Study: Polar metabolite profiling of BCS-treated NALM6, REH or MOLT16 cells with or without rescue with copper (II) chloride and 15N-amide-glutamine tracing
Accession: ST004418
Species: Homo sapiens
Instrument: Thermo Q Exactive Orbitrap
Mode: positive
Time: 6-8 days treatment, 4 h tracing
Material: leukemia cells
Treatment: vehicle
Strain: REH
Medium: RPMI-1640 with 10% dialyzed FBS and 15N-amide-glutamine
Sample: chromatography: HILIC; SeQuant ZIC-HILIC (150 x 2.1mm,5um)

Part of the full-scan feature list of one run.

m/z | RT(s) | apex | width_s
198.186 | 1190 | 7.8e4 | 35
176.883 | 1190 | 6.8e4 | 15
143.040 | 1191 | 2.3e5 | 33
542.691 | 1191 | 2.0e5 | 15
504.735 | 1191 | 1.7e5 | 17
590.778 | 1191 | 1.7e5 | 18
466.777 | 1191 | 1.4e5 | 18
544.689 | 1191 | 8.3e4 | 14
382.794 | 1193 | 3.6e5 | 17
460.744 | 1193 | 2.3e5 | 17
628.731 | 1193 | 1.8e5 | 17
160.909 | 1193 | 1.5e5 | 18
728.688 | 1193 | 1.3e5 | 15
164.898 | 1193 | 1.3e5 | 18
766.640 | 1193 | 1.2e5 | 14
462.742 | 1193 | 1.0e5 | 17
176.868 | 1193 | 9.7e4 | 12
322.856 | 1193 | 9.2e4 | 15
156.946 | 1193 | 8.7e4 | 23
630.730 | 1193 | 7.3e4 | 15
212.912 | 1193 | 6.9e4 | 18
560.660 | 1193 | 6.8e4 | 9
500.724 | 1193 | 6.8e4 | 11
160.896 | 1194 | 1.6e5 | 18
384.792 | 1194 | 1.2e5 | 15
176.884 | 1194 | 1.1e5 | 11
492.692 | 1194 | 8.3e4 | 11
608.751 | 1194 | 8.2e4 | 14
362.811 | 1194 | 7.3e4 | 14
420.751 | 1196 | 4.0e5 | 14
260.857 | 1196 | 3.4e5 | 15
276.830 | 1196 | 3.4e5 | 12
398.768 | 1196 | 3.2e5 | 12
180.872 | 1196 | 2.6e5 | 14
218.866 | 1196 | 2.6e5 | 17
360.813 | 1196 | 2.3e5 | 14
606.753 | 1196 | 2.2e5 | 14
138.920 | 1196 | 2.1e5 | 17
644.706 | 1196 | 2.1e5 | 14
444.795 | 1196 | 1.9e5 | 15
544.754 | 1196 | 1.8e5 | 14
234.839 | 1196 | 1.3e5 | 12
262.855 | 1196 | 8.3e4 | 15
536.683 | 1196 | 8.3e4 | 9
302.808 | 1196 | 8.2e4 | 11
478.716 | 1196 | 8.1e4 | 14
866.597 | 1196 | 7.5e4 | 12
522.771 | 1196 | 7.2e4 | 11
828.646 | 1196 | 7.1e4 | 11
314.786 | 1197 | 7.8e5 | 11
212.095 | 1197 | 7.4e5 | 40
354.779 | 1197 | 6.2e5 | 12
232.841 | 1197 | 3.6e5 | 12
250.050 | 1197 | 2.9e5 | 21
316.784 | 1197 | 2.9e5 | 11
436.724 | 1197 | 2.3e5 | 11
356.777 | 1197 | 2.3e5 | 12
164.067 | 1197 | 2.0e5 | 37
482.752 | 1197 | 1.6e5 | 14
176.868 | 1197 | 1.4e5 | 9
520.709 | 1197 | 1.3e5 | 14
400.766 | 1197 | 1.2e5 | 12
476.743 | 1197 | 1.0e5 | 9
760.631 | 1197 | 9.4e4 | 9
338.830 | 1197 | 8.8e4 | 11
462.767 | 1197 | 8.5e4 | 12
620.661 | 1197 | 7.8e4 | 12
429.239 | 1197 | 7.3e4 | 20
104.071 | 1197 | 7.0e4 | 39
746.661 | 1197 | 6.9e4 | 11
194.118 | 1197 | 6.7e4 | 29
730.686 | 1197 | 6.7e4 | 14
376.786 | 1199 | 2.2e5 | 11
560.724 | 1199 | 1.7e5 | 11
422.749 | 1199 | 1.5e5 | 15
498.726 | 1199 | 1.3e5 | 11
558.661 | 1199 | 1.2e5 | 12
172.920 | 1199 | 9.7e4 | 14
438.722 | 1199 | 9.4e4 | 12
170.118 | 1199 | 7.4e4 | 39
882.572 | 1199 | 6.9e4 | 9
638.697 | 1199 | 6.9e4 | 11
378.784 | 1199 | 6.8e4 | 12
1060.642 | 1715 | 8.1e4 | 38
